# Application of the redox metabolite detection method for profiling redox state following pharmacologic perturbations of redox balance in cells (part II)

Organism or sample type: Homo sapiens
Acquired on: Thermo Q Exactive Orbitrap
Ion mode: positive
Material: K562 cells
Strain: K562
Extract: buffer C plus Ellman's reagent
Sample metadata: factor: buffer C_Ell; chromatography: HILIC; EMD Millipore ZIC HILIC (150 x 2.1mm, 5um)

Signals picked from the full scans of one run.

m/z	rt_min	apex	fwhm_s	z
430.861	10.67	5.0e5	17	-
138.055	10.67	4.6e5	15	-
414.884	10.67	4.4e5	17	1
190.107	10.67	4.1e5	174	-
460.824	10.67	4.0e5	15	-
336.893	10.67	3.5e5	15	-
475.095	10.67	3.5e5	17	1
176.961	10.67	3.2e5	15	-
212.032	10.67	2.2e5	15	-
240.924	10.67	2.2e5	17	-
256.927	10.67	1.8e5	15	-
209.059	10.67	1.7e5	17	-
145.049	10.67	1.5e5	24	-
658.740	10.67	1.5e5	9	-
339.344	10.67	1.4e5	242	-
433.886	10.67	1.4e5	11	-
528.838	10.67	1.2e5	13	-
203.006	10.67	1.1e5	15	-
305.000	10.67	1.1e5	15	-
179.106	10.67	1.1e5	233	-
177.958	10.67	1.0e5	15	-
218.984	10.67	1.0e5	17	-
482.806	10.67	9.2e4	11	-
391.283	10.67	8.7e4	131	-
350.071	10.67	7.6e4	9	-
253.102	10.67	6.8e4	13	-
290.123	10.67	6.6e4	32	-
580.782	10.67	6.1e4	9	-
306.094	10.71	3.4e5	22	-
482.996	10.71	3.1e5	17	-
218.124	10.71	2.7e5	15	-
500.023	10.71	2.6e5	17	-
288.084	10.71	2.2e5	11	-
174.040	10.71	2.1e5	26	-
228.195	10.71	1.7e5	254	-
196.961	10.71	1.6e5	13	-
950.708	10.71	1.3e5	22	3
260.052	10.71	1.2e5	17	-
208.169	10.71	1.2e5	242	-
382.959	10.71	9.6e4	11	-
